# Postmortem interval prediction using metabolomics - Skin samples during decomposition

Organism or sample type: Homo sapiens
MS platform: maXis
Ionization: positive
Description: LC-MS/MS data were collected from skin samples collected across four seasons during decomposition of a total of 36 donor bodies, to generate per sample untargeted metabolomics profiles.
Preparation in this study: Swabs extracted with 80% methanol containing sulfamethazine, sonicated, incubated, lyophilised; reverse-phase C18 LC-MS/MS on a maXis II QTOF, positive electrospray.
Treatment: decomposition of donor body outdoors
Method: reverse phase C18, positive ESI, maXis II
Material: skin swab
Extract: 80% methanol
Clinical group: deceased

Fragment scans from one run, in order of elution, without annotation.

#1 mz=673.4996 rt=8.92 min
212.230/7, 276.180/5, 283.275/5, 295.217/6, 297.225/6, 300.043/5
307.223/5, 309.171/6, 318.154/6, 321.263/6, 335.215/15, 335.254/5
339.290/10, 346.201/6, 373.233/7, 375.296/7, 392.246/5, 418.175/5
617.510/6, 671.410/16, 671.503/19, 673.490/100

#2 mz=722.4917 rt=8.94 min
251.045/6, 327.074/15, 328.075/11, 383.141/25, 439.101/6, 439.206/32
440.210/8, 495.265/34, 496.261/14, 551.214/9, 551.291/18, 551.334/32
552.315/12, 607.321/9, 607.389/29, 608.404/13, 663.341/9, 663.450/100
664.447/48, 665.463/7, 685.378/8, 685.440/37

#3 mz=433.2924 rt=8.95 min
98.978/52, 165.991/39, 180.973/46, 194.994/46, 196.979/59, 197.013/45
198.000/45, 198.982/54, 210.989/60, 213.001/100, 215.987/46, 229.997/43
232.998/48, 247.002/49, 267.073/41, 297.103/54, 318.244/51, 355.258/41
367.167/53, 416.400/44, 430.329/41, 431.366/63

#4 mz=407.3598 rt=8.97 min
119.082/55, 124.084/58, 147.127/51, 160.122/44, 165.086/43, 175.147/38
191.164/30, 201.172/36, 204.181/42, 205.182/52, 209.135/47, 211.127/30
217.199/47, 227.206/73, 312.276/54, 330.214/37, 339.089/46, 364.289/38
389.335/37, 391.316/42, 405.312/100, 405.380/39

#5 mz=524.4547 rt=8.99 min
88.115/7, 97.097/7, 213.126/7, 224.199/100, 225.208/22, 240.203/7
242.210/60, 257.109/6, 260.221/22, 265.252/7, 277.217/10, 295.227/7
296.259/11, 299.206/6, 312.293/7, 350.339/8, 352.330/6, 506.456/46
507.382/9, 507.456/13, 521.412/7, 522.448/10

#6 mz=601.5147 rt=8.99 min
121.110/4, 164.089/5, 189.110/4, 199.020/5, 203.184/5, 206.157/5
230.977/4, 245.180/4, 289.174/4, 289.281/5, 302.082/5, 317.169/5
317.202/6, 320.223/5, 337.108/4, 337.279/7, 427.376/4, 475.376/6
490.415/5, 599.427/10, 599.490/5, 601.515/100

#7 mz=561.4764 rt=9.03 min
95.086/15, 126.129/11, 177.161/14, 181.117/16, 197.161/11, 204.180/18
235.207/11, 238.145/12, 249.184/14, 261.211/11, 263.245/11, 277.208/32
279.233/23, 281.224/14, 294.323/10, 319.270/13, 321.233/14, 350.311/11
405.350/12, 479.450/11, 543.495/13, 561.481/100

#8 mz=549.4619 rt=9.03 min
99.043/24, 123.077/26, 124.127/32, 125.137/26, 139.134/28, 189.104/34
233.160/32, 237.215/100, 263.242/44, 270.250/34, 277.213/45, 278.192/31
290.177/24, 293.221/31, 295.225/31, 319.226/24, 335.284/24, 377.328/25
378.335/24, 529.456/27, 546.323/26, 547.446/94

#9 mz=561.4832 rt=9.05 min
125.099/68, 157.091/75, 176.139/62, 177.128/68, 185.156/74, 189.128/61
198.143/61, 221.155/57, 262.251/86, 277.219/82, 279.227/78, 293.221/67
307.263/65, 311.269/57, 319.255/90, 324.939/61, 365.342/65, 389.222/58
463.387/82, 527.423/64, 544.463/100, 559.494/88

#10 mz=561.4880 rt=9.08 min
97.102/11, 109.100/6, 117.099/7, 137.098/8, 139.082/7, 173.120/9
177.150/6, 183.057/6, 195.087/6, 231.203/7, 261.218/10, 277.170/11
277.216/6, 279.225/9, 293.242/11, 307.175/6, 463.383/7, 505.362/6
542.487/7, 558.489/6, 559.462/9, 561.486/100

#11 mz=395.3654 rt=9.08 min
97.095/15, 99.046/16, 105.069/14, 111.108/19, 133.085/26, 135.119/15
145.096/22, 159.123/18, 161.128/15, 177.170/18, 183.094/14, 187.147/21
201.160/22, 269.200/28, 283.229/15, 283.258/13, 315.311/20, 320.237/13
377.351/14, 378.378/17, 393.189/17, 395.363/100

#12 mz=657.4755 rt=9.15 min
111.069/17, 127.112/10, 157.109/15, 173.158/11, 176.139/16, 193.159/15
233.177/10, 261.221/14, 317.230/15, 319.142/11, 337.254/12, 338.102/12
339.272/10, 357.220/12, 360.233/15, 383.296/11, 403.235/11, 441.669/12
602.490/13, 618.523/10, 654.510/11, 655.496/100

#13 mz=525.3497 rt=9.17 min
95.085/49, 157.127/46, 163.152/94, 198.192/74, 229.151/40, 233.188/45
235.196/44, 242.217/54, 246.111/39, 253.221/100, 277.056/51, 283.257/51
365.258/36, 381.179/28, 506.457/45, 508.418/40, 522.517/48, 523.373/29
523.478/92, 523.522/44

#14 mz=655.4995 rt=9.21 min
179.099/36, 186.160/26, 200.157/39, 242.213/30, 279.211/32, 298.266/27
336.316/29, 337.109/77, 338.111/58, 339.106/64, 339.256/30, 339.307/28
340.287/27, 355.288/38, 371.257/31, 393.145/33, 399.140/28, 401.227/100
617.533/34, 623.421/29, 637.497/28, 653.521/54

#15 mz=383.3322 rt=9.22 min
123.115/53, 135.124/47, 147.080/82, 181.082/96, 196.139/51, 247.255/74
272.242/42, 312.323/82, 325.200/66, 326.282/100, 335.213/66, 348.365/54
381.095/43

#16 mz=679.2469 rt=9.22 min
141.120/21, 179.119/20, 184.082/20, 213.136/18, 224.201/20, 227.062/20
281.200/18, 281.237/22, 337.113/29, 338.092/18, 365.037/18, 365.089/33
365.127/100, 366.115/40, 477.444/19, 645.444/21, 663.502/22, 676.360/22
676.465/33, 676.530/34, 677.490/31, 677.555/44

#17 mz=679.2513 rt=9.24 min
130.087/6, 203.173/8, 256.103/6, 258.961/7, 272.196/7, 337.099/28
337.226/7, 365.102/27, 365.134/100, 366.144/16, 380.258/6, 392.263/6
394.218/7, 395.360/7, 396.291/7, 424.382/6, 662.523/7, 663.430/6
675.560/8, 676.482/25, 676.513/22, 677.543/22

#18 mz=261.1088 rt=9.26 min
226.107/6, 245.234/14, 261.110/100

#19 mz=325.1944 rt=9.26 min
105.061/10, 173.085/24, 192.146/6, 234.875/11, 267.126/19, 279.898/11
325.192/100

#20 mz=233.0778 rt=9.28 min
193.098/6, 233.077/100

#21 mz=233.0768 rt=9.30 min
125.069/8, 175.096/8, 192.049/12, 205.054/6, 233.076/100

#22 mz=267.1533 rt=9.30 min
209.104/17, 250.185/18, 267.156/100

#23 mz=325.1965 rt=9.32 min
101.058/11, 218.152/11, 256.267/8, 265.229/17, 269.110/10, 279.899/8
307.199/11, 323.112/8, 323.223/13, 325.199/100

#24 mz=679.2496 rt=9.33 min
239.967/7, 247.050/7, 265.123/9, 309.276/7, 337.059/10, 337.101/48
338.091/9, 365.132/100, 366.134/20, 369.154/8, 372.178/8, 379.261/9
393.263/13, 394.264/13, 394.326/7, 398.290/7, 559.397/7, 675.495/15
676.414/10, 676.475/15, 676.516/35, 677.490/12

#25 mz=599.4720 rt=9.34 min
81.062/22, 193.192/23, 197.117/23, 199.188/24, 211.171/32, 217.194/28
221.244/38, 239.151/22, 256.223/24, 261.213/27, 297.233/23, 310.229/25
311.219/21, 317.203/100, 318.210/27, 319.233/27, 319.389/23, 367.279/25
375.302/28, 389.260/28, 431.219/27, 597.455/28

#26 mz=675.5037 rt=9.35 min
234.159/26, 270.000/29, 307.229/24, 307.262/38, 318.201/21, 335.188/33
337.103/47, 338.113/28, 339.279/31, 349.272/22, 365.138/100, 391.183/28
393.254/57, 395.374/22, 396.233/30, 406.356/24, 615.484/22, 639.454/23
656.465/31, 672.492/33, 673.507/68, 673.569/25

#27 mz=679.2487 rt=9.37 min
152.064/9, 198.183/8, 233.072/10, 327.235/12, 337.108/58, 338.109/19
339.082/11, 365.129/100, 367.153/16, 371.323/10, 396.301/14, 416.333/9
438.244/8, 476.303/8, 617.530/11, 661.394/9, 663.386/11, 675.494/12
675.528/12, 676.509/18, 677.502/22, 677.550/14

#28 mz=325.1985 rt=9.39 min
156.986/13, 167.103/9, 268.134/8, 279.850/8, 325.198/100

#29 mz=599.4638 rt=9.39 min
191.090/23, 255.110/17, 259.217/23, 271.209/18, 287.239/16, 300.259/19
302.129/18, 307.125/17, 317.165/19, 318.190/25, 318.242/49, 319.213/30
320.183/17, 348.257/16, 365.142/17, 411.348/16, 412.347/17, 447.297/16
511.332/21, 564.151/17, 597.534/17, 599.458/100

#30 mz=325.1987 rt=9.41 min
185.151/5, 195.085/14, 269.116/7, 279.891/7, 288.719/6, 307.167/16
325.198/100

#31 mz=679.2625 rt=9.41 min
101.069/12, 149.119/12, 240.196/10, 256.201/14, 267.154/10, 333.195/11
337.101/100, 338.099/25, 352.165/12, 365.052/13, 365.144/97, 366.096/21
366.143/27, 367.291/15, 375.300/13, 382.312/17, 421.324/10, 423.076/11
675.490/17, 676.522/34, 677.407/18, 677.496/28

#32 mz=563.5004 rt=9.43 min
95.085/15, 105.037/19, 109.104/26, 113.102/14, 115.078/15, 125.093/16
142.091/21, 261.217/24, 262.245/47, 267.234/31, 277.217/22, 281.242/15
282.273/22, 297.232/24, 309.242/15, 398.389/17, 544.522/46, 545.520/21
546.512/17, 561.386/15, 561.440/18, 563.496/100

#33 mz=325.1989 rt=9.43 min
127.134/6, 138.974/21, 143.086/34, 171.120/20, 213.046/18, 267.153/19
291.039/17, 323.210/16, 325.198/100

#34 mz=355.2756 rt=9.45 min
181.117/12, 309.170/12, 337.265/24, 353.301/7, 355.276/100

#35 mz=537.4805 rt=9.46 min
95.086/7, 97.103/8, 105.075/7, 109.108/11, 111.101/10, 123.103/8
135.121/8, 149.129/9, 169.111/10, 175.147/9, 179.147/7, 193.148/7
197.135/9, 199.119/9, 239.232/10, 253.170/11, 257.242/11, 263.212/11
279.241/8, 280.244/11, 355.077/8, 537.487/100

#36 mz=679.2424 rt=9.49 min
109.108/16, 168.105/10, 175.122/8, 234.143/12, 278.761/7, 317.057/8
321.205/10, 337.105/90, 338.296/11, 343.141/7, 365.133/100, 366.087/9
366.141/38, 391.258/10, 400.307/10, 510.346/8, 659.498/8, 665.489/11
676.492/14, 677.369/11, 677.488/13, 677.542/16

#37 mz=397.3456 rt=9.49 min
146.107/10, 173.142/14, 183.106/10, 290.293/11, 337.085/11, 340.956/4
375.006/2, 378.315/5, 395.371/13, 397.340/100

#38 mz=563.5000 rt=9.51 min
97.093/5, 99.042/5, 123.117/6, 136.120/7, 161.134/9, 167.132/5
175.153/5, 179.106/6, 179.148/6, 183.136/6, 249.151/4, 262.245/5
263.238/6, 266.228/5, 280.236/6, 281.274/4, 282.273/5, 337.268/4
537.506/5, 561.439/7, 561.524/5, 563.504/100

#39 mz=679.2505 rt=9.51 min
107.081/11, 178.026/13, 180.135/10, 234.118/9, 275.192/9, 337.097/49
338.109/14, 341.247/11, 360.257/9, 365.134/100, 365.874/9, 366.006/11
384.284/10, 396.233/9, 398.363/10, 484.413/10, 646.546/9, 663.541/10
676.518/13, 677.434/13, 677.530/20, 677.564/16

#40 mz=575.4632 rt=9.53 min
95.091/10, 135.113/8, 169.161/11, 183.138/20, 195.073/8, 213.156/8
244.180/9, 249.183/10, 251.233/11, 265.248/8, 279.216/19, 295.233/16
297.247/41, 317.216/9, 319.222/26, 323.244/10, 337.109/8, 459.378/8
560.449/8, 573.413/10, 573.452/12, 575.465/100

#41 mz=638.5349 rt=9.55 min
91.021/6, 157.106/7, 181.108/5, 183.134/14, 184.146/6, 185.148/5
198.150/5, 251.239/8, 261.220/13, 265.167/5, 279.117/7, 279.228/59
280.222/8, 297.177/11, 297.241/100, 298.248/10, 325.187/6, 339.284/7
617.522/6, 635.466/8, 635.520/14, 636.535/9

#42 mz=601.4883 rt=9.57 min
141.095/20, 163.129/18, 219.189/18, 227.197/17, 232.159/17, 261.112/34
279.126/17, 283.275/18, 317.172/23, 319.172/43, 319.220/100, 320.224/29
322.293/17, 343.216/19, 365.133/17, 384.361/17, 385.352/17, 556.407/17
598.415/20, 599.401/17, 599.460/48, 599.508/24

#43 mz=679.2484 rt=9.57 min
117.087/7, 121.100/7, 133.087/5, 199.149/5, 263.233/7, 268.162/5
283.167/5, 291.198/7, 317.094/6, 337.005/5, 337.105/59, 338.105/5
361.183/5, 364.995/4, 365.049/5, 365.135/100, 366.136/22, 378.138/5
676.472/5, 676.607/4, 677.458/8, 677.536/7

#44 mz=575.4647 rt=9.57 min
161.134/5, 167.161/7, 172.119/8, 179.070/7, 183.138/11, 195.131/6
251.231/5, 252.096/8, 261.106/5, 293.187/6, 297.245/16, 319.160/11
319.217/13, 320.186/5, 337.073/5, 337.105/9, 365.140/6, 366.156/6
379.315/6, 531.359/6, 532.406/6, 575.464/100

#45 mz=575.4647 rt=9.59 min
149.142/8, 151.155/6, 171.131/7, 175.153/8, 222.905/7, 227.023/8
228.203/10, 231.206/6, 237.153/7, 248.228/5, 261.095/7, 291.164/6
297.251/7, 319.222/22, 320.216/7, 365.141/12, 366.114/5, 557.361/9
573.132/9, 573.418/6, 573.483/12, 575.462/100

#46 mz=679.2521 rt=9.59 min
168.046/6, 187.148/7, 221.142/8, 246.219/7, 259.209/7, 328.037/5
337.104/58, 338.090/7, 365.087/17, 365.137/100, 366.129/24, 367.093/7
367.139/12, 367.332/6, 371.133/9, 399.251/6, 400.308/6, 551.347/6
660.534/10, 675.549/13, 676.485/7, 677.521/25

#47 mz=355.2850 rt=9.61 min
154.957/16, 223.077/100, 227.040/33, 349.187/64

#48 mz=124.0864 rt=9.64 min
123.095/10, 123.967/9, 124.037/11, 124.085/100

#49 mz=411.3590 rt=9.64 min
135.116/5, 143.074/8, 159.109/4, 161.098/6, 163.104/5, 177.172/5
191.145/3, 191.188/8, 205.159/6, 275.261/3, 299.273/3, 353.330/6
411.353/100

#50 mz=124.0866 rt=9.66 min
95.697/8, 124.086/100

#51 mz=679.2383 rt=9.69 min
98.985/7, 179.149/6, 228.105/5, 247.244/5, 252.154/6, 265.266/6
283.159/5, 287.209/6, 333.970/5, 337.063/11, 337.104/69, 338.084/8
338.114/15, 365.011/6, 365.077/17, 365.137/100, 366.074/5, 366.138/33
367.142/10, 488.388/6, 495.259/5, 677.506/8

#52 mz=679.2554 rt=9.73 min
119.084/9, 121.096/7, 267.272/7, 282.280/7, 293.185/9, 335.211/8
337.104/57, 337.236/7, 365.061/10, 365.141/100, 366.029/6, 366.142/24
367.127/11, 369.152/7, 379.248/9, 380.326/7, 490.439/7, 623.390/6
628.427/6, 676.562/9, 676.935/11, 677.528/7

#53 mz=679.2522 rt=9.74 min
243.184/5, 249.173/4, 272.225/6, 280.252/5, 337.024/5, 337.107/52
337.290/6, 338.086/4, 338.124/8, 345.240/5, 361.673/4, 364.993/5
365.139/100, 365.216/5, 366.134/20, 367.152/5, 395.156/6, 405.327/4
489.348/5, 675.536/4, 677.498/9, 677.549/5

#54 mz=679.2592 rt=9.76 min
265.224/11, 308.277/9, 336.180/7, 337.104/99, 338.116/21, 340.112/8
365.003/7, 365.074/13, 365.135/100, 366.078/7, 366.136/34, 367.145/14
477.403/12, 553.330/8, 587.231/7, 617.495/7, 631.486/7, 642.581/9
644.543/9, 676.570/11, 677.535/17, 677.653/7

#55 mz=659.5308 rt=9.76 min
207.065/8, 265.229/6, 311.268/6, 325.305/4, 337.059/5, 337.099/6
338.224/6, 377.180/6, 377.247/8, 377.296/5, 386.234/7, 387.204/7
393.165/5, 503.312/10, 607.407/7, 611.362/5, 620.550/5, 656.472/5
656.506/9, 657.483/53, 657.519/58, 659.524/100

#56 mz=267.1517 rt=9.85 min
179.143/5, 249.153/18, 267.154/100

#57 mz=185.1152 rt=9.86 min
132.975/34, 161.968/12, 163.948/12, 168.105/10, 185.115/100

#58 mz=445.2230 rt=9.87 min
179.075/36, 180.134/32, 216.915/25, 259.031/85, 261.102/37, 278.921/45
285.824/10, 315.091/34, 316.115/53, 376.995/40, 389.097/21, 389.172/55
389.208/13, 404.946/37, 420.800/9, 443.252/24, 443.286/32, 443.329/100

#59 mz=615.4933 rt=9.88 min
125.133/8, 233.078/5, 259.218/4, 275.121/9, 288.140/6, 297.196/11
297.251/5, 305.244/6, 308.215/5, 313.206/6, 317.214/4, 319.219/4
335.261/5, 349.236/6, 359.280/5, 365.047/5, 365.137/9, 586.488/5
610.520/6, 613.398/14, 613.486/47, 615.492/100

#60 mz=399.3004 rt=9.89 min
181.140/19, 181.195/16, 208.912/16, 209.232/19, 261.100/14, 316.094/11
337.131/4, 397.315/16, 399.299/100

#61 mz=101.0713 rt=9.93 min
101.054/28, 101.071/100

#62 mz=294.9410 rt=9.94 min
90.957/21, 90.977/19, 158.967/37, 159.967/15, 164.982/20, 226.951/100
227.938/18, 235.127/11, 249.101/6, 255.147/16, 265.875/11, 293.053/12

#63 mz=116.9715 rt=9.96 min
94.946/100

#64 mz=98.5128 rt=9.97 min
87.005/52, 88.021/22, 90.949/23, 96.512/14, 98.514/100

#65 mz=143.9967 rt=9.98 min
91.950/15, 98.937/17, 98.967/11, 102.974/48, 105.026/16, 113.962/21
114.965/29, 115.967/41, 116.975/28, 117.984/45, 118.968/18, 120.982/66
121.966/100, 121.996/18, 122.021/23, 122.056/8, 132.957/48, 133.964/24
133.983/13, 135.952/14, 141.939/19, 143.994/21

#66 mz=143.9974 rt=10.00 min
104.012/30, 104.122/5, 114.960/25, 115.964/17, 121.967/100, 122.020/90
122.157/13, 128.021/20, 132.926/23, 132.957/20, 132.971/25, 133.976/41
143.999/10
